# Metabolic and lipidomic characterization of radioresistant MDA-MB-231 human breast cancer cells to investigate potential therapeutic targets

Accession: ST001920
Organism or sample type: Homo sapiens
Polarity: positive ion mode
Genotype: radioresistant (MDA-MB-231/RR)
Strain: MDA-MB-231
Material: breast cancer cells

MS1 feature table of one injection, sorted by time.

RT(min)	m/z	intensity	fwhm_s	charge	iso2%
0.68	783.5	2.1e4	5	-	-
0.68	827.5	2.0e4	1	-	-
0.68	480.6	2.0e4	6	-	-
0.68	1070.2	2.0e4	1	-	-
0.68	639.0	1.9e4	5	-	-
0.68	1169.6	1.8e4	1	-	-
0.68	624.6	2.5e4	4	-	-
0.68	826.0	2.2e4	4	-	-
0.68	823.6	2.2e4	7	-	-
0.68	795.7	2.1e4	4	1	-
0.68	748.4	2.0e4	9	-	-
0.68	1155.5	1.9e4	2	-	-
0.69	1014.1	3.4e4	10	-	-
0.69	810.6	3.0e4	4	-	-
0.69	824.4	2.7e4	2	-	-
0.69	721.3	2.7e4	8	-	-
0.69	1042.3	2.1e4	3	-	-
0.69	805.8	2.0e4	4	-	-
0.69	680.2	2.0e4	2	-	-
0.69	1040.2	1.8e4	2	1	-
0.69	594.1	2.9e4	2	-	-
0.69	782.4	2.3e4	4	-	-
0.69	768.1	1.9e4	2	-	-
0.69	579.1	3.2e4	4	-	-
0.69	805.1	3.1e4	9	-	-
0.69	832.3	2.8e4	8	-	-
0.69	822.9	2.8e4	11	-	-
0.69	704.7	2.1e4	2	-	-
0.69	792.5	2.0e4	2	-	-
0.69	686.1	2.0e4	2	-	-
0.69	791.6	1.8e4	7	-	-
0.69	821.4	2.6e4	5	-	-
0.69	705.3	2.2e4	3	-	-
0.69	719.6	2.1e4	9	-	-
0.69	811.2	1.9e4	2	-	-
0.69	744.7	3.2e4	2	-	-
0.69	799.1	2.9e4	7	-	-
0.69	769.2	2.0e4	2	-	-
0.70	576.7	2.8e4	13	-	-
0.70	822.5	2.4e4	14	-	-
0.70	564.2	2.2e4	8	-	-
0.70	774.4	2.9e4	7	-	-
0.70	590.7	2.4e4	12	-	-
0.70	706.5	2.3e4	7	-	-
0.70	1037.3	2.1e4	7	-	-
0.70	766.3	2.1e4	3	-	-
0.70	763.3	2.0e4	3	-	-
0.70	876.5	2.0e4	3	-	-
0.70	623.1	1.9e4	4	-	-
0.70	811.8	1.9e4	2	-	-
0.70	813.3	1.8e4	4	-	-
0.70	759.6	3.1e4	6	-	-
0.70	832.7	2.8e4	10	-	-
0.70	577.1	2.5e4	4	-	-
0.70	703.5	2.8e4	7	-	-
0.70	596.2	2.7e4	6	-	-
0.70	1034.7	1.8e4	1	-	-
0.70	785.5	3.6e4	7	-	-
0.70	578.2	3.4e4	4	-	-
0.70	814.8	3.0e4	11	-	-
0.70	522.9	2.2e4	7	-	-
0.70	747.5	2.2e4	5	-	-
0.70	684.1	2.2e4	4	-	-
0.70	1169.3	2.1e4	10	-	-
0.70	706.6	2.1e4	5	-	-
0.70	686.3	1.9e4	3	-	-
0.70	1014.8	1.8e4	2	-	-
0.71	734.8	2.5e4	1	-	-
0.71	986.3	2.4e4	6	-	-
0.71	718.6	2.4e4	3	-	-
0.71	823.2	2.3e4	3	-	-
0.71	783.8	1.9e4	1	-	-
0.71	608.5	3.1e4	6	-	-
0.71	592.6	3.0e4	5	-	-
0.71	1035.3	2.6e4	9	-	-
0.71	615.1	2.5e4	12	-	-
0.71	790.7	2.3e4	1	-	-
0.71	617.1	2.1e4	3	-	-
0.71	747.7	2.1e4	7	-	-
0.71	735.4	1.8e4	4	-	-
0.71	809.5	2.4e4	8	-	-
0.71	817.9	2.4e4	1	-	-
0.71	685.1	2.1e4	1	-	-
0.71	626.1	2.1e4	5	-	-
0.71	1034.4	2.0e4	8	-	-
0.71	625.3	2.3e4	4	-	-
0.71	626.9	2.3e4	4	-	-
0.71	607.2	2.2e4	23	-	-
0.71	690.4	2.2e4	3	-	-
0.71	774.0	2.0e4	1	-	-
0.71	985.4	2.6e4	7	-	-
0.71	830.5	2.3e4	9	1	-
0.71	639.8	1.9e4	4	-	-
0.72	782.6	3.4e4	5	-	-
0.72	774.8	2.9e4	1	-	-
0.72	585.2	2.6e4	10	-	-
0.72	796.3	2.5e4	15	-	-
0.72	564.3	2.2e4	7	-	-
0.72	731.9	2.1e4	2	-	-
0.72	766.3	2.0e4	6	-	-
0.72	784.7	3.6e4	3	-	-
0.72	576.0	2.3e4	9	-	-
0.72	793.3	1.9e4	4	-	-
0.72	826.1	1.8e4	4	-	-
0.72	581.4	1.8e4	1	-	-
0.72	808.4	2.8e4	6	-	-
0.72	772.7	2.4e4	11	-	-
0.72	707.6	2.0e4	9	-	-
0.72	987.3	1.9e4	4	-	-
0.72	668.0	1.8e4	5	-	-
0.72	607.1	2.9e4	4	-	-
0.72	718.3	2.5e4	1	-	-
0.72	1168.3	2.5e4	6	-	-
0.72	606.5	2.3e4	3	-	-
0.72	835.0	2.3e4	8	-	-
0.72	622.7	2.2e4	11	-	-
0.72	480.5	2.0e4	1	-	-
0.72	612.9	3.4e4	1	-	-
0.72	768.3	3.1e4	3	-	-
0.72	1043.1	2.8e4	1	-	-
0.72	808.5	2.5e4	10	1	-
0.72	703.4	2.4e4	4	-	-
0.72	628.1	1.8e4	5	-	-
0.73	825.7	1.8e4	2	-	-
0.73	609.9	3.4e4	6	-	-
0.73	578.6	3.2e4	14	-	-
0.73	1041.3	2.2e4	13	-	-
0.73	627.5	2.1e4	7	-	-
0.73	1014.4	3.3e4	8	-	-
0.73	1008.4	2.5e4	7	-	-
0.73	815.7	2.4e4	8	-	-
0.73	985.7	2.3e4	2	-	-
0.73	784.7	3.5e4	10	-	-
0.73	785.2	2.9e4	7	-	-
0.73	576.9	2.8e4	9	-	-
0.73	783.5	2.7e4	8	-	-
0.73	834.5	2.3e4	9	-	-
0.73	639.4	2.3e4	1	-	-
0.73	616.6	2.2e4	2	-	-
0.73	595.4	2.2e4	3	-	-
0.73	985.7	2.2e4	7	-	-
0.73	811.2	2.0e4	5	-	-
0.73	1052.9	1.9e4	2	-	-
0.73	521.4	1.8e4	4	-	-
0.73	532.2	3.4e4	4	-	-
0.73	615.0	2.6e4	7	-	-
0.73	563.4	2.5e4	2	-	-
0.73	896.0	2.5e4	8	-	-
0.73	813.5	2.3e4	4	-	-
0.73	614.9	2.3e4	1	-	-
0.73	747.3	2.0e4	1	-	-
0.73	840.2	1.8e4	2	-	-
0.74	718.5	2.6e4	4	-	-
0.74	822.4	2.4e4	5	-	-
0.74	777.1	2.4e4	9	1	-
0.74	744.6	1.9e4	4	-	-
0.74	1019.4	1.9e4	3	-	-
0.74	577.5	2.6e4	1	-	-
0.74	612.5	1.8e4	1	-	-
0.74	679.8	1.8e4	5	-	-
0.74	609.0	3.4e4	10	-	-
0.74	576.7	3.2e4	7	-	-
0.74	798.3	2.6e4	11	-	-
0.74	809.0	2.3e4	4	1	-
0.74	824.8	2.0e4	6	-	-
0.74	718.8	1.8e4	1	-	-
0.74	684.0	2.5e4	4	-	-
0.74	1038.3	2.1e4	11	1	-
0.74	1033.0	2.0e4	6	-	-
0.74	687.3	1.9e4	6	-	-
0.74	733.4	3.2e4	6	-	-
0.74	775.0	2.8e4	4	-	-
0.74	1031.3	2.6e4	1	-	-
0.74	704.5	2.4e4	6	-	-
0.74	757.6	2.2e4	2	-	-
0.74	750.5	2.1e4	3	-	-
0.74	791.1	1.9e4	5	-	-
0.74	1169.5	1.9e4	1	-	-
0.74	719.7	1.9e4	4	-	-
0.75	818.3	3.6e4	3	-	-
0.75	734.5	3.5e4	3	-	-
0.75	576.8	3.2e4	20	-	-
0.75	773.8	2.0e4	11	-	-
0.75	707.5	2.0e4	4	-	-
0.75	685.0	1.8e4	4	-	-
0.75	823.9	2.0e4	9	-	-
0.75	508.8	2.8e4	3	-	-
0.75	895.9	2.6e4	8	-	-
0.75	626.4	2.5e4	7	-	-
0.75	769.3	2.3e4	2	1	-
0.75	622.8	2.2e4	10	-	-
0.75	676.8	1.9e4	1	1	-
0.75	767.4	1.8e4	3	-	-
0.76	733.9	2.6e4	1	-	-
0.76	1036.8	2.6e4	5	-	-
0.76	632.9	2.5e4	8	-	-
0.76	799.2	2.3e4	8	-	-
0.76	565.1	2.3e4	2	-	-
0.76	775.5	2.1e4	3	-	-
0.76	794.8	1.9e4	4	-	-
0.76	680.1	1.8e4	6	-	-
0.76	782.5	3.0e4	2	1	-
0.76	986.4	2.6e4	2	-	-
0.76	784.0	2.4e4	2	-	-
0.76	1034.9	2.3e4	1	-	-
0.76	1033.4	2.3e4	7	-	-
0.76	640.9	2.2e4	17	-	-
0.76	735.4	2.2e4	3	-	-
0.76	595.9	2.1e4	4	-	-
0.76	744.4	2.1e4	11	-	-
0.76	1055.8	2.1e4	1	1	-
0.76	626.3	2.1e4	3	-	-
0.76	706.5	2.1e4	4	-	-
0.76	1046.6	2.0e4	2	-	-
0.76	590.9	2.0e4	9	-	-
0.76	1041.8	2.0e4	2	1	-
0.76	629.0	1.8e4	2	-	-
0.76	833.3	2.7e4	4	-	-
0.76	531.9	2.6e4	2	-	-
0.76	718.6	2.2e4	1	-	-
0.76	627.0	2.2e4	11	-	-
0.76	826.3	2.1e4	10	-	-
0.76	896.9	2.0e4	5	-	-
0.76	1038.8	1.9e4	3	1	-
0.76	537.4	1.9e4	1	-	-
0.77	593.8	2.5e4	7	-	-
0.77	792.4	2.3e4	2	1	-
0.77	1041.9	2.1e4	4	-	-
0.77	522.7	1.9e4	3	-	-
0.77	777.4	1.9e4	5	-	-
0.77	768.4	3.1e4	6	-	-
0.77	594.2	3.0e4	2	-	-
0.77	564.4	2.7e4	6	-	-
0.77	1036.4	2.5e4	6	-	-
0.77	806.2	2.3e4	13	-	-
0.77	806.3	1.8e4	9	-	-
0.77	595.0	3.6e4	3	-	-
0.77	789.6	3.1e4	6	-	-
0.77	718.3	2.6e4	13	-	-
0.77	608.1	2.4e4	3	-	-
0.77	773.0	1.8e4	2	-	-
0.77	776.0	1.8e4	1	-	-
0.77	563.1	3.5e4	9	-	-
0.77	576.3	3.0e4	3	-	-
0.77	797.3	2.2e4	8	-	-
0.77	812.4	2.2e4	2	-	-
0.77	814.5	3.0e4	4	-	-
0.77	831.1	2.3e4	16	-	-
0.77	833.9	2.2e4	6	-	-
0.77	623.5	2.2e4	1	-	-
0.77	766.3	2.2e4	4	-	-
0.77	598.0	2.0e4	2	-	-
0.77	795.7	1.8e4	5	-	-
0.78	830.6	1.9e4	5	-	-
0.78	806.2	1.9e4	1	-	-
0.78	615.1	2.5e4	7	-	-
0.78	768.4	3.1e4	2	-	-
0.78	733.8	2.6e4	3	-	-
0.78	797.7	2.5e4	3	-	-
0.78	817.3	2.5e4	3	-	-
0.78	480.7	2.1e4	1	-	-
0.78	793.6	2.1e4	1	-	-
0.78	805.5	2.0e4	1	-	-
0.78	504.7	2.0e4	6	-	-
0.78	1039.4	2.0e4	3	-	-
0.78	1000.7	1.8e4	1	-	-
0.78	639.9	2.2e4	3	-	-
0.78	772.7	2.0e4	12	-	-
0.78	809.9	2.0e4	5	-	-
0.78	763.2	1.8e4	4	-	-
0.78	747.5	2.6e4	2	-	-
0.78	522.7	2.4e4	4	-	-
0.78	831.8	2.4e4	2	-	-
0.78	624.8	2.3e4	7	-	-
0.78	703.6	2.2e4	2	-	-
0.78	806.5	2.2e4	12	-	-
0.78	606.8	2.1e4	7	-	-
0.78	1025.4	1.9e4	2	-	-
0.79	1040.8	2.0e4	6	-	-
0.79	778.4	1.9e4	9	-	-
0.79	790.2	3.2e4	9	-	-
0.79	1071.9	1.8e4	4	1	-
0.79	985.3	2.6e4	4	-	-
0.79	768.7	2.6e4	2	-	-
0.79	826.2	2.0e4	1	-	-
0.79	876.4	1.9e4	3	-	-
0.79	577.8	2.9e4	6	-	-
0.79	627.0	2.6e4	8	-	-
0.79	832.4	2.5e4	6	-	-
0.79	622.9	2.4e4	7	-	-
0.79	823.1	2.3e4	9	-	-
0.79	776.4	2.2e4	7	-	-
0.79	641.0	2.1e4	9	-	-
0.79	1054.0	1.8e4	4	-	-
0.79	758.2	3.0e4	2	-	-
0.79	684.1	2.0e4	5	-	-
0.79	631.1	2.0e4	3	-	-
0.79	850.5	1.8e4	6	-	-
0.79	509.0	1.8e4	1	-	-
0.79	754.5	1.8e4	3	-	-
0.80	578.3	3.3e4	12	-	-
0.80	774.8	2.9e4	5	-	-
0.80	1036.8	2.6e4	5	-	-
0.80	834.5	2.2e4	7	-	-
0.80	523.3	1.9e4	6	-	-
0.80	986.2	1.9e4	1	-	-
0.80	641.7	1.8e4	7	-	-
0.80	1014.3	3.3e4	9	-	-
0.80	706.4	2.3e4	5	-	-
0.80	794.3	2.2e4	5	-	-
0.80	846.5	1.9e4	1	-	-
0.80	850.2	1.8e4	3	-	-
0.80	1155.1	1.8e4	3	-	-
0.80	1037.1	3.4e4	2	-	-
0.80	808.7	2.6e4	3	-	-
0.80	809.4	2.3e4	13	-	-
0.80	639.6	2.0e4	1	-	-
0.80	1169.2	1.8e4	4	-	-
0.80	832.9	2.4e4	3	-	-
0.80	720.7	2.4e4	1	-	-
0.80	777.2	2.0e4	1	-	-
0.80	1014.8	1.9e4	1	-	-
0.80	814.0	2.6e4	3	-	-
0.80	783.4	2.4e4	2	-	-
0.80	748.5	2.2e4	6	-	-
0.80	1039.6	2.1e4	8	-	-
0.80	795.4	2.0e4	5	-	-
0.80	504.5	1.9e4	4	-	-
0.80	769.5	1.8e4	5	-	-
0.81	721.3	3.0e4	3	-	-
0.81	795.4	2.3e4	5	-	-
0.81	783.7	2.2e4	1	-	-
0.81	839.7	1.9e4	1	-	-
0.81	759.1	3.3e4	5	-	-
0.81	608.5	2.5e4	1	-	-
0.81	745.6	2.5e4	2	-	-
0.81	986.3	2.4e4	2	-	-
0.81	1046.1	2.2e4	2	-	-
0.81	732.1	1.9e4	1	-	-
0.81	594.5	3.4e4	8	-	-
0.81	1168.4	2.3e4	8	-	-
0.81	769.1	2.1e4	2	-	-
0.81	686.1	1.8e4	6	-	-
0.81	638.4	1.8e4	7	-	-
0.81	819.5	3.6e4	2	-	-
0.81	734.3	2.5e4	1	1	-
0.81	825.2	2.3e4	5	-	-
0.81	1034.8	2.3e4	4	-	-
0.82	721.4	3.2e4	3	-	-
0.82	609.6	2.9e4	9	-	-
0.82	827.0	2.4e4	7	-	-
0.82	704.4	2.3e4	10	-	-
0.82	640.2	1.9e4	1	-	-
0.82	795.5	1.8e4	6	-	-
0.82	563.7	1.8e4	2	-	-
0.82	563.2	3.5e4	5	-	-
0.82	814.9	3.2e4	2	-	-
0.82	799.7	2.7e4	3	-	-
0.82	825.1	2.4e4	15	1	-
0.82	1020.3	2.3e4	2	-	-
0.82	684.1	2.3e4	6	-	-
0.82	747.3	2.2e4	3	-	-
0.82	811.8	2.0e4	1	-	-
0.82	590.6	2.0e4	16	-	-
0.82	1040.4	1.8e4	2	-	-
0.82	614.4	1.8e4	1	-	-
0.82	596.3	2.0e4	3	-	-
0.82	797.3	1.9e4	2	-	-
0.82	627.2	1.9e4	2	-	-
0.82	820.6	3.3e4	8	-	-
0.82	564.1	2.5e4	5	-	-
0.82	763.5	2.0e4	5	-	-
0.82	1025.3	1.9e4	1	-	-
0.82	750.3	1.9e4	6	-	-
0.82	1054.9	1.8e4	1	1	-
0.82	822.0	2.6e4	5	-	-
0.82	775.3	2.3e4	2	-	-
0.82	625.4	2.3e4	2	-	-
0.82	1019.7	2.0e4	2	-	-
0.82	792.4	2.0e4	6	1	-
0.83	733.7	3.5e4	3	-	-
0.83	811.2	2.2e4	5	-	-
0.83	730.4	1.9e4	7	-	-
0.83	842.1	1.8e4	2	-	-
0.83	762.6	3.6e4	10	-	-
0.83	774.4	2.7e4	5	-	-
0.83	986.3	2.4e4	2	-	-
0.83	1042.2	2.1e4	6	-	-
0.83	785.0	3.3e4	4	-	-
0.83	685.1	2.0e4	3	-	-
0.83	784.6	3.2e4	8	-	-
0.83	783.8	2.7e4	10	-	-
0.83	522.4	2.4e4	10	-	-
0.83	1042.9	2.1e4	4	-	-
0.83	844.1	2.1e4	1	1	-
0.83	731.3	1.9e4	1	-	-
0.83	759.3	3.2e4	12	-	-
0.83	822.8	3.1e4	3	-	-
0.83	625.1	2.8e4	4	-	-
0.83	1071.8	2.1e4	2	-	-
